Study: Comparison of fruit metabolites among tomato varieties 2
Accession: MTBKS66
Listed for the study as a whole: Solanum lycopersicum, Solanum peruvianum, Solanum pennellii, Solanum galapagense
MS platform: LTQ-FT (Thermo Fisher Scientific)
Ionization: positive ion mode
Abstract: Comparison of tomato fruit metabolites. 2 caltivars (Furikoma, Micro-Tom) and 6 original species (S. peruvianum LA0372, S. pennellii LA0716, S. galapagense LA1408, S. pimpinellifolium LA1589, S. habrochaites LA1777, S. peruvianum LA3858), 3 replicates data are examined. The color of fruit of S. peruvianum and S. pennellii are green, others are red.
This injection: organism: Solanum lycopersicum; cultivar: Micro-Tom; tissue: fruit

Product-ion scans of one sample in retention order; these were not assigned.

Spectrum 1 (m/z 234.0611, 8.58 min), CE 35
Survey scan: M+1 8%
116.013 95
121.095 95
127.905 77
130.161 49
156.133 89
163.193 40
168.186 35
170.178 83
172.130 101
176.208 105
188.162 482
190.001 132
192.968 143
197.965 161
202.047 68
206.205 436
216.248 999
219.253 43

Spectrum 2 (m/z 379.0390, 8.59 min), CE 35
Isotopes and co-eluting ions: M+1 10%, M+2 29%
309.934 296
310.930 999

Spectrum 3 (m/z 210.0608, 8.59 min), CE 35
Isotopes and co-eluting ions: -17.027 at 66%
174.990 59
192.895 999

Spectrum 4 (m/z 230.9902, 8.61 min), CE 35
105.086 103
127.122 531
137.043 201
142.162 134
145.154 154
152.109 253
156.823 102
167.127 83
175.001 281
184.103 724
185.088 999
187.008 108
190.170 278
197.103 596
201.021 97
213.102 562
221.900 414

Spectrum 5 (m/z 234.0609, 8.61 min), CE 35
113.953 99
128.071 46
138.038 86
147.126 90
155.851 57
166.045 42
172.128 119
176.201 50
178.208 109
186.204 85
188.226 397
189.149 45
190.102 110
193.199 119
198.130 87
206.042 271
216.224 999
217.214 102

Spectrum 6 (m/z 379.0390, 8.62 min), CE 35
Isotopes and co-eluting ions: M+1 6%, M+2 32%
310.013 288
310.973 999

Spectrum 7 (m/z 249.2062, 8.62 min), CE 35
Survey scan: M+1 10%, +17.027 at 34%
101.117 62
115.010 289
173.098 999
175.076 74
230.983 69

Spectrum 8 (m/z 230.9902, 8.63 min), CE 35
87.062 156
123.145 105
142.132 255
145.149 96
185.233 353
187.186 863
188.976 175
190.035 145
199.118 141
203.222 999
212.109 260
213.103 871

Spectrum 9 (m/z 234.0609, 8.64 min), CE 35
113.997 110
123.975 63
136.959 35
138.107 83
143.972 46
168.897 81
171.819 37
188.148 400
189.999 105
192.020 118
193.051 74
198.005 69
201.872 54
206.125 295
216.199 999
217.028 183
225.117 127
225.755 79

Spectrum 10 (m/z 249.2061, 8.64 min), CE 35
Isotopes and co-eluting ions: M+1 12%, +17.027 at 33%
101.124 52
115.051 336
117.100 131
133.033 22
173.206 999
174.979 94
189.219 23
221.233 21
231.133 86

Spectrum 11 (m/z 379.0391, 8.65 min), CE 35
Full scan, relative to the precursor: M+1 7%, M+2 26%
309.982 293
310.946 999

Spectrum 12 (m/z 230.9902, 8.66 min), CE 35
83.032 50
91.054 81
93.088 40
111.079 35
114.993 84
139.039 94
145.031 105
149.195 55
152.044 67
155.173 101
171.131 108
183.165 43
186.982 247
189.134 149
189.928 35
212.216 136
213.195 999
215.121 40

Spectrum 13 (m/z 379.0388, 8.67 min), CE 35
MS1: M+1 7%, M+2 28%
309.992 280
310.994 999

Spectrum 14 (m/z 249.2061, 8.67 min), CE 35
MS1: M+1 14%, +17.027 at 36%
101.105 81
115.025 356
117.052 150
173.039 999
175.083 58
231.013 76

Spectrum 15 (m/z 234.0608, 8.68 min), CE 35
114.073 343
123.966 130
133.115 211
150.120 201
150.808 126
152.129 123
170.130 374
174.205 207
176.025 222
188.238 999
190.008 845
191.987 384
192.987 350
198.156 498
206.247 633
211.234 186
217.219 152
225.226 201

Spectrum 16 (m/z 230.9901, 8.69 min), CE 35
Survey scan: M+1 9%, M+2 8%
71.096 48
105.084 167
127.140 80
131.046 125
138.862 141
144.146 63
147.866 40
157.057 114
161.952 63
172.212 99
184.933 237
187.151 86
188.890 133
198.986 186
213.246 999
214.144 105

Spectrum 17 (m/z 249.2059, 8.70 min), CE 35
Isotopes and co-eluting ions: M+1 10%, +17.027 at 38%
101.080 66
115.083 319
117.146 168
132.999 27
172.979 999
175.194 83
189.161 35
193.230 34
203.183 28
231.087 112

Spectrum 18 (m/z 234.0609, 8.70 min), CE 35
113.094 80
126.002 52
160.110 97
168.968 69
171.154 42
172.148 58
175.180 82
177.212 86
188.067 415
189.927 130
192.886 65
197.978 280
206.076 370
210.793 96
213.837 228
216.213 999
217.185 99
225.167 49

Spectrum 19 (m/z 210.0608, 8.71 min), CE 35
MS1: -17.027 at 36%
174.993 57
192.950 999

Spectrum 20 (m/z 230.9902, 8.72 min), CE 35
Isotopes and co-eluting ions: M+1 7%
97.090 185
126.988 163
128.162 274
142.154 270
147.087 194
171.053 96
173.086 154
175.203 83
187.141 273
189.800 201
199.168 307
202.982 47
213.106 999
214.110 116

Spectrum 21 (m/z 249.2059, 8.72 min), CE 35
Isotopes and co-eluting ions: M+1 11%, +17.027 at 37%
101.102 74
115.062 357
117.119 148
173.115 999
175.081 85
193.165 23
231.060 97

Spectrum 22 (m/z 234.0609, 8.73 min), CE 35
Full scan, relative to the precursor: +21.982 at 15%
133.994 113
137.131 83
138.140 75
146.116 119
147.162 73
175.003 178
175.824 62
186.175 57
188.050 490
190.142 234
193.055 601
198.150 372
205.216 66
206.045 523
211.014 165
216.123 999
217.077 156
225.283 306

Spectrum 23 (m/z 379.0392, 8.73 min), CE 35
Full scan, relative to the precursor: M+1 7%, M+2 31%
309.911 315
310.930 999

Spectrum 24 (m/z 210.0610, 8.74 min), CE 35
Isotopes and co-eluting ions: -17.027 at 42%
174.934 59
193.010 999

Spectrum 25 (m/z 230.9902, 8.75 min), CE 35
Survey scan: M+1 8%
112.131 99
142.054 73
148.946 61
166.995 143
187.078 267
189.048 278
189.974 86
198.991 421
202.231 346
208.244 805
212.076 161
213.128 999

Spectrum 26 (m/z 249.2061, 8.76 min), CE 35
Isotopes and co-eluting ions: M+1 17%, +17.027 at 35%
101.134 47
114.993 304
117.051 133
133.051 20
173.091 999
175.056 56
231.021 86

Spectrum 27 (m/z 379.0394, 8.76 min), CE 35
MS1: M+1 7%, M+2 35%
309.965 306
310.956 999

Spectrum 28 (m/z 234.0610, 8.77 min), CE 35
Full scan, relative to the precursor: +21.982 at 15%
67.947 52
113.040 54
137.111 163
168.028 128
168.973 31
172.183 47
178.127 115
188.084 670
190.197 110
191.147 26
192.141 113
193.000 212
198.203 249
206.061 385
207.090 42
211.063 27
216.095 999
217.083 382

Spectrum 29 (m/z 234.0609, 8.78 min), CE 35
122.130 60
144.075 36
151.196 45
156.202 37
157.891 35
163.062 33
173.853 47
175.154 67
188.139 355
190.132 40
192.246 204
192.961 96
198.147 127
206.119 102
207.214 57
215.229 122
216.086 999
217.164 42

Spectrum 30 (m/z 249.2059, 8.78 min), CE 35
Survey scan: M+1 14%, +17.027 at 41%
115.084 268
117.077 139
173.061 999
175.023 65
178.875 23
189.211 58
191.116 20
193.210 37
203.048 62
231.274 227

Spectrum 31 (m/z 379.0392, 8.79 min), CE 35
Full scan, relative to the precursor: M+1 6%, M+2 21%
310.005 311
310.997 999

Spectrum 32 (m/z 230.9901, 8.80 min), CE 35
111.104 248
114.949 278
124.159 139
126.855 152
143.155 216
148.175 156
149.188 206
157.158 185
160.923 290
183.006 151
185.096 157
187.087 999
189.890 888
191.197 265
199.026 343
203.196 525
207.246 200
213.134 934

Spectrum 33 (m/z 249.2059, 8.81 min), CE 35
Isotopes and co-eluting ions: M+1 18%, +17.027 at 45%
86.093 46
117.098 131
121.144 20
173.096 999
175.111 74
189.236 47
193.176 63
203.069 46
231.032 189

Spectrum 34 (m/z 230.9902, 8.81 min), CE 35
88.957 53
105.089 41
119.066 69
137.175 94
170.204 138
172.865 85
175.110 56
185.040 170
187.054 199
190.030 215
195.119 71
199.192 363
211.804 115
213.181 999
214.038 184

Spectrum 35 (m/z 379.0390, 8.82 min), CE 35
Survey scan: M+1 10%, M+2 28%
309.891 304
310.940 999

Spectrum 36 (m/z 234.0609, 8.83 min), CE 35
121.147 72
122.100 177
127.109 65
144.099 170
151.134 73
172.036 137
174.118 74
189.995 204
192.072 122
193.001 175
198.030 327
199.238 63
206.164 467
211.243 81
215.166 83
216.111 999
217.131 125
224.171 99

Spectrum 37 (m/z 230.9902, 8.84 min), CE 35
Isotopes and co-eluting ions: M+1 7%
113.985 184
129.018 138
143.136 400
144.082 188
147.079 663
149.119 257
163.059 155
171.077 391
174.978 100
177.221 282
185.084 232
187.003 204
189.203 332
190.115 174
195.176 250
199.119 737
212.987 999
221.830 767

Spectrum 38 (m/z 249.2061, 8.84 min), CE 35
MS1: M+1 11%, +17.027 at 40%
86.116 71
115.006 335
117.122 106
173.011 999
175.211 55
177.167 20
179.199 21
189.218 56
191.158 26
193.002 39
203.001 76
204.139 25
221.155 62
231.062 233

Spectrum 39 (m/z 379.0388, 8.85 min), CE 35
309.959 312
310.949 999

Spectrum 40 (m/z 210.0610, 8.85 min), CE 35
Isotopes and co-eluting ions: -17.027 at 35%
175.035 60
192.925 999

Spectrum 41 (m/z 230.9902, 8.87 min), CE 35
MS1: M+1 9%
130.039 47
149.008 119
155.066 71
161.119 96
169.064 32
171.214 163
184.943 126
186.854 76
189.180 312
189.895 755
196.043 237
199.250 406
203.192 208
207.883 61
213.128 999

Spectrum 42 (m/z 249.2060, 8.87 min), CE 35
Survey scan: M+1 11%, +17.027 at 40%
100.925 27
115.007 221
117.083 129
161.186 28
166.974 24
173.134 999
179.131 21
189.069 97
193.204 117
201.017 40
203.184 109
207.075 42
213.259 24
220.056 58
221.048 65
226.075 50
231.210 243

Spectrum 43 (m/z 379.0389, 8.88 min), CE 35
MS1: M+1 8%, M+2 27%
310.012 304
310.984 999

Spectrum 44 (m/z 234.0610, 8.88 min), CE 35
122.145 61
130.833 25
158.088 26
169.091 40
177.221 37
188.065 316
189.132 126
192.160 52
193.096 94
198.129 92
205.887 164
215.960 999
217.191 131

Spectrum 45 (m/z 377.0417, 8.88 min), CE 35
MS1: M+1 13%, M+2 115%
308.010 295
308.973 999

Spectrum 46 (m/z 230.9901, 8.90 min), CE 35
77.022 155
121.164 289
122.003 86
131.111 489
153.186 201
175.106 316
184.193 108
190.150 402
198.962 266
200.122 137
200.825 160
212.082 385
212.862 999
216.107 232

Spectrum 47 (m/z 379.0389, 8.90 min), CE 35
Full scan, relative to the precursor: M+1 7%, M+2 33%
310.009 295
310.977 999

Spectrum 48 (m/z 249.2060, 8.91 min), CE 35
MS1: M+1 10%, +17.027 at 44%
101.058 80
117.030 162
173.136 999
174.985 81
189.128 25
193.193 24
231.029 132

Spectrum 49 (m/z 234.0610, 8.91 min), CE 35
88.043 52
135.145 50
141.184 68
148.190 181
162.072 77
172.156 54
175.228 74
188.136 523
189.025 72
190.069 133
192.056 85
193.098 316
198.010 230
206.052 479
210.876 65
215.912 999
222.012 112
225.145 162

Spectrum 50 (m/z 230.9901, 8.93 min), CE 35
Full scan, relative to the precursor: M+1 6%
69.000 86
127.159 89
144.901 85
147.051 267
155.840 76
159.119 122
169.058 95
171.168 123
184.225 178
185.027 306
187.072 169
190.175 102
193.888 141
202.999 115
212.073 229
213.148 999
214.087 220
215.882 79

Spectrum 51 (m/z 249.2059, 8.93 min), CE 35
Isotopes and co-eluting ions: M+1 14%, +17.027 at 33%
101.003 65
115.052 367
116.984 141
173.006 999
175.037 103
231.053 93

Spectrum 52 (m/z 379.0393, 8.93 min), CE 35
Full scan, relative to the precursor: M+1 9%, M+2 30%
309.992 289
310.996 999

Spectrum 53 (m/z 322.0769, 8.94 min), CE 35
130.160 999
176.067 124
193.165 192
304.047 37

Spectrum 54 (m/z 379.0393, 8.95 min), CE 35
309.989 322
310.973 999

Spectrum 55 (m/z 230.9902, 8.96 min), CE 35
84.942 172
99.073 239
137.044 248
155.057 66
157.158 300
160.139 111
185.095 311
186.138 117
189.003 169
190.029 999
199.226 243
203.095 719
213.114 824

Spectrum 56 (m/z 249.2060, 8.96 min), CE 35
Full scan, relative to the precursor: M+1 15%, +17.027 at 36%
101.012 68
115.048 309
117.087 117
173.090 999
174.928 85
230.999 121

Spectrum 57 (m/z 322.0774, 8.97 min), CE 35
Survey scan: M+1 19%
130.114 999
176.067 109
193.111 189
254.068 41
275.981 21

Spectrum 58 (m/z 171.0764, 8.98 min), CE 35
99.077 360
116.154 30
124.953 123
127.165 49
128.909 93
139.179 248
141.103 114
143.061 391
147.015 35
153.107 999
153.984 174
155.903 66
156.857 151

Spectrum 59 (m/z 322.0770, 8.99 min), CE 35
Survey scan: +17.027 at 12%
130.111 999
176.090 97
193.007 178
304.082 26

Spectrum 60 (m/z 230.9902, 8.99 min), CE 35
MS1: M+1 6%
129.107 212
133.136 215
135.160 148
147.033 486
157.033 219
161.198 132
162.863 186
167.135 155
169.008 195
175.077 141
186.179 89
187.067 502
189.147 429
190.215 999
213.256 332

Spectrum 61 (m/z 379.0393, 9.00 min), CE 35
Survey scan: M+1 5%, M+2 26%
309.975 312
310.975 999

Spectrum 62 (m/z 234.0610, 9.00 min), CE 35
114.069 51
144.020 22
156.149 57
161.130 32
173.102 55
187.014 27
190.090 80
192.023 98
193.153 161
198.063 145
206.176 211
211.125 25
215.152 58
216.170 999
216.879 38

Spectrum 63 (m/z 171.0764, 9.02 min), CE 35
71.914 150
89.099 999
109.086 46
113.042 54
127.161 25
153.127 124

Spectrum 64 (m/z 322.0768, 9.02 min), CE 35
130.103 999
176.133 83
193.089 134
303.896 39

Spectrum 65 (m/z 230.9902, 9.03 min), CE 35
97.027 51
120.059 45
123.948 92
124.969 63
127.062 211
133.112 73
135.169 71
144.858 38
148.877 66
175.218 207
185.199 370
188.076 313
189.108 44
190.125 244
199.205 153
207.789 40
213.122 999
214.072 98

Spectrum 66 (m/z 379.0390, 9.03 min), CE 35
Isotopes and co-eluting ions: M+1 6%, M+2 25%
309.985 309
310.954 999

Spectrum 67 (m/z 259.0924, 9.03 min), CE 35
130.071 999

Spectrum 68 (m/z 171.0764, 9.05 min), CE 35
71.079 117
111.111 117
125.141 254
127.096 361
139.035 187
143.103 536
147.101 25
151.033 164
153.053 999
153.882 27
161.953 79

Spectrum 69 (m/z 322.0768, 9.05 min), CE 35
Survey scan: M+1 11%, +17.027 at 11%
130.018 999
176.054 48
193.101 67

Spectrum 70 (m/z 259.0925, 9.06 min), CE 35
130.075 999

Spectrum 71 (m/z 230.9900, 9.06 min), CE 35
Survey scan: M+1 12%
70.064 60
106.971 143
111.063 60
142.183 159
144.171 190
145.995 272
148.915 147
160.142 88
170.114 279
172.177 118
185.012 66
186.977 442
190.012 999
194.111 46
199.201 83
202.828 489
212.076 221
215.031 117

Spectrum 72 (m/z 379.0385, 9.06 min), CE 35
309.982 308
310.980 999

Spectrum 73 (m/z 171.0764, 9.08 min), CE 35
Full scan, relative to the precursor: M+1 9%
82.072 308
85.009 223
97.063 260
110.967 82
113.110 111
127.030 533
134.929 155
139.160 547
143.039 999
147.131 62
156.181 284
162.160 512

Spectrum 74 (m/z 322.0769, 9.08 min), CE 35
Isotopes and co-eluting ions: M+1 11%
130.081 999
176.010 35
193.047 33
